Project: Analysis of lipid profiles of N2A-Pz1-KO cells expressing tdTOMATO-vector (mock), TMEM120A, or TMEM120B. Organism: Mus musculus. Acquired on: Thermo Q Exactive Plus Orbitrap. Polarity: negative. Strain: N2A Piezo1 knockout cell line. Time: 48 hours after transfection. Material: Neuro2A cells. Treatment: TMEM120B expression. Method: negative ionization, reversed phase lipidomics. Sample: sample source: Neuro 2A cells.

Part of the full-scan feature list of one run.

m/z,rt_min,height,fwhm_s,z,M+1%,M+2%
500.6352,9.28,5.7e4,10,-,-,-
644.2966,9.28,5.4e4,14,-,-,-
747.2912,9.28,5.3e4,18,-,-,-
1105.5521,9.28,4.8e4,10,1,58,-
622.3724,9.29,1.3e5,10,1,47,-
274.1447,9.29,4.9e4,15,-,-,-
266.1511,9.30,1.2e5,31,-,-,-
527.3252,9.30,8.8e4,9,-,-,-
1027.5799,9.30,6.4e4,5,-,-,-
361.1869,9.30,5.5e4,10,-,-,-
497.1668,9.30,4.9e4,9,-,-,-
276.1603,9.31,5.0e4,5,-,-,-
339.2901,9.32,1.1e5,13,1,31,-
722.2881,9.32,7.6e4,9,-,-,-
558.2367,9.32,6.1e4,13,-,-,-
534.2806,9.32,5.9e4,9,-,-,-
612.3881,9.32,6.5e4,16,-,-,-
213.1859,9.33,3.5e5,3,-,-,-
260.0452,9.33,9.0e4,10,-,-,-
690.3013,9.33,5.2e4,5,-,-,-
217.0346,9.34,3.7e5,46,-,-,-
261.0415,9.34,2.3e5,52,-,-,-
485.2667,9.34,9.5e4,10,1,35,-
608.3560,9.34,6.1e4,12,-,-,-
697.3580,9.34,5.7e4,12,-,-,-
710.3658,9.34,4.9e4,9,-,-,-
470.2542,9.35,5.6e4,5,-,-,-
800.3571,9.36,9.1e4,14,1,46,-
526.3506,9.36,8.6e4,7,1,44,-
491.8688,9.36,5.2e4,23,-,-,-
995.6136,9.37,3.3e5,7,1,62,-
1077.6173,9.37,7.4e4,6,1,70,-
315.2538,9.37,6.4e4,5,-,-,-
763.3283,9.37,5.9e4,10,-,-,-
1004.5842,9.37,5.7e4,7,-,-,-
1045.6283,9.37,5.7e4,3,-,-,-
1053.6152,9.37,5.1e4,6,-,-,-
241.1809,9.37,4.8e4,5,-,-,-
971.6143,9.38,2.7e5,5,1,41,-
469.2932,9.38,1.1e5,15,-,-,-
729.3837,9.38,7.3e4,12,1,50,-
470.2966,9.38,6.2e4,7,-,-,-
267.1598,9.38,5.6e4,9,-,-,-
295.1888,9.38,5.3e4,6,-,-,-
882.3611,9.38,5.1e4,4,-,-,-
704.3373,9.38,5.1e4,5,-,-,-
718.3532,9.39,3.0e5,12,1,35,-
215.0923,9.39,5.0e4,5,-,-,-
265.1637,9.39,2.2e5,18,-,-,-
523.3037,9.39,8.4e4,15,-,-,-
412.3430,9.39,6.0e4,13,-,-,-
681.3245,9.40,3.4e5,12,1,32,-
1094.6563,9.40,2.0e5,9,1,65,35
1131.6843,9.40,1.0e5,7,1,56,-
622.3339,9.40,8.1e4,13,-,-,-
553.9318,9.41,6.6e4,8,-,-,-
698.3651,9.41,5.8e4,11,-,-,-
318.2139,9.42,7.9e4,8,-,-,-
1082.7421,9.42,5.7e4,7,-,-,-
616.3619,9.43,2.0e5,12,1,41,-
997.6295,9.43,1.9e5,8,1,69,-
530.3013,9.43,1.7e5,13,-,-,-
480.2983,9.43,1.0e5,5,-,-,-
1158.7026,9.43,1.0e5,7,1,50,-
403.2678,9.43,9.7e4,17,-,-,-
257.2122,9.43,9.4e4,25,-,-,-
506.3062,9.43,8.4e4,4,-,-,-
529.3022,9.43,6.1e4,14,-,-,-
612.3047,9.43,5.4e4,9,-,-,-
557.3547,9.44,2.8e5,12,-,-,-
557.3205,9.44,1.9e5,8,-,-,-
214.1893,9.44,1.5e5,6,-,-,-
506.3093,9.44,1.4e5,3,1,50,-
285.2433,9.44,8.7e4,18,-,-,-
1103.7199,9.44,8.4e4,4,-,-,-
1176.6566,9.44,6.6e4,6,-,-,-
311.2590,9.44,6.4e4,4,-,-,-
712.3366,9.44,4.8e4,7,-,-,-
602.3280,9.45,2.2e5,10,1,15,-
319.2103,9.45,1.3e5,10,-,-,-
223.1703,9.45,6.7e4,15,-,-,-
568.3518,9.45,5.7e4,23,-,-,-
365.2333,9.45,5.7e4,11,-,-,-
1021.6286,9.45,3.2e5,8,1,58,-
1120.6713,9.45,1.5e5,9,-,-,-
649.3352,9.45,7.5e4,12,-,-,-
428.3381,9.45,5.3e4,10,-,-,-
211.1703,9.46,1.1e5,31,-,-,-
1157.6990,9.46,9.3e4,10,-,-,-
377.2460,9.46,6.7e4,8,-,-,-
690.3011,9.46,6.3e4,12,-,-,-
554.7639,9.46,5.6e4,12,-,-,-
608.2963,9.47,3.2e5,10,-,-,-
409.2722,9.47,1.5e5,9,-,-,-
1019.6347,9.47,1.5e5,7,1,56,-
306.1980,9.47,9.4e4,13,-,-,-
628.2842,9.47,8.9e4,8,-,-,-
1041.6158,9.47,7.6e4,8,-,-,-
361.2745,9.47,6.4e4,8,-,-,-
640.3466,9.47,6.3e4,11,-,-,-
546.2808,9.48,3.5e5,10,-,-,-
337.2382,9.48,3.1e5,10,1,28,-
1047.6433,9.48,1.9e5,16,-,-,-
694.5037,9.48,1.1e5,6,-,-,-
233.0452,9.48,8.3e4,8,-,-,-
260.1913,9.48,7.1e4,10,-,-,-
480.2894,9.48,6.7e4,3,-,-,-
401.1420,9.49,6.5e4,12,-,-,-
470.2546,9.49,5.1e4,7,-,-,-
461.2670,9.50,2.9e5,17,1,29,-
261.1877,9.50,2.7e5,10,1,19,25
720.5192,9.50,9.8e4,6,-,-,-
666.3615,9.50,6.9e4,13,-,-,-
532.2981,9.50,6.4e4,9,-,-,-
411.0844,9.50,5.8e4,23,-,-,-
578.3105,9.50,5.3e4,10,-,-,-
306.0449,9.50,5.3e4,6,-,-,-
538.3142,9.51,1.9e5,11,1,35,-
609.3003,9.51,1.2e5,8,-,-,-
947.6145,9.51,1.0e5,5,1,52,-
579.3070,9.51,9.5e4,12,-,-,-
363.1762,9.51,8.5e4,7,-,-,-
201.1746,9.51,8.2e4,6,-,-,-
253.2172,9.51,5.3e4,20,-,-,-
298.2466,9.51,1.9e5,19,-,-,-
737.3885,9.51,1.4e5,7,1,62,-
390.2681,9.51,9.6e4,7,-,-,-
255.1601,9.51,5.3e4,30,-,-,-
534.2806,9.52,2.0e5,6,1,33,-
574.3148,9.52,1.4e5,15,-,-,-
1055.6311,9.52,7.5e4,12,-,-,-
267.1601,9.52,4.9e4,7,-,-,-
304.1983,9.53,3.0e5,11,1,14,-
281.2484,9.53,1.4e5,6,-,-,-
547.2844,9.53,1.1e5,9,-,-,-
1078.6253,9.53,6.5e4,5,-,-,-
327.1559,9.53,6.2e4,15,-,-,-
387.1559,9.53,5.2e4,8,-,-,-
250.1447,9.54,1.6e5,17,-,-,-
1005.5978,9.54,1.4e5,8,-,-,-
979.5814,9.54,1.4e5,4,-,-,-
931.5812,9.54,7.4e4,7,-,-,-
388.1550,9.54,6.7e4,8,-,-,-
728.3716,9.54,6.4e4,12,-,-,-
402.2713,9.54,5.8e4,18,-,-,-
467.2776,9.55,1.4e5,15,-,-,-
235.1703,9.55,1.1e5,11,-,-,-
295.1580,9.55,8.9e4,9,-,-,-
282.1766,9.55,7.3e4,11,-,-,-
356.1865,9.55,7.0e4,11,-,-,-
421.2722,9.56,3.1e5,16,1,30,-
958.6023,9.56,1.5e5,7,-,-,-
513.3097,9.56,9.2e4,8,-,-,-
1003.6036,9.56,7.0e4,7,-,-,-
478.6251,9.56,6.3e4,9,-,-,-
548.4161,9.56,6.1e4,6,-,-,-
955.5830,9.56,6.1e4,10,-,-,-
339.1392,9.56,5.0e4,6,-,-,-
727.3682,9.57,1.3e5,12,-,-,-
666.2993,9.57,8.1e4,19,-,-,-
783.4323,9.57,6.2e4,7,-,-,-
333.2200,9.58,2.9e5,11,-,-,-
592.3613,9.58,7.8e4,10,-,-,-
1079.6313,9.58,7.3e4,5,-,-,-
568.3520,9.58,6.1e4,11,-,-,-
578.2190,9.58,5.7e4,4,-,-,-
285.2070,9.58,4.9e4,10,-,-,-
664.4185,9.58,1.9e5,9,1,43,-
375.2365,9.58,1.1e5,10,-,-,-
1006.6009,9.58,8.9e4,6,-,-,-
229.9693,9.58,6.2e4,11,-,-,-
489.2770,9.59,3.2e5,10,1,29,-
270.2154,9.59,1.5e5,8,-,-,-
335.2171,9.59,1.1e5,7,-,-,-
505.3017,9.59,1.1e5,6,-,-,-
573.3902,9.59,9.1e4,8,-,-,-
232.0488,9.59,8.4e4,10,-,-,-
686.3658,9.59,5.5e4,9,-,-,-
648.3495,9.60,1.4e5,8,-,-,-
552.3666,9.60,8.7e4,6,-,-,-
584.3394,9.60,5.5e4,9,-,-,-
374.2402,9.61,7.2e4,8,-,-,-
580.8034,9.61,6.7e4,10,-,-,-
746.3750,9.61,5.8e4,4,-,-,-
514.2934,9.61,5.7e4,9,-,-,-
513.3559,9.61,4.9e4,7,-,-,-
556.3174,9.62,2.5e5,10,-,-,-
1108.7568,9.62,1.8e5,7,1,52,-
281.2485,9.62,1.4e5,5,-,-,-
1045.6495,9.62,1.4e5,15,1,62,-
627.3415,9.62,1.1e5,6,-,-,-
638.3198,9.62,6.4e4,18,-,-,-
642.3770,9.63,2.9e5,10,1,39,-
586.3987,9.63,2.2e5,11,-,-,-
506.3144,9.63,2.2e5,6,-,-,-
1104.7225,9.63,7.8e4,9,-,-,-
343.2487,9.63,5.6e4,20,-,-,-
410.3274,9.63,5.5e4,5,-,-,-
1183.7142,9.64,1.6e5,8,-,-,-
1048.6467,9.64,1.1e5,4,-,-,-
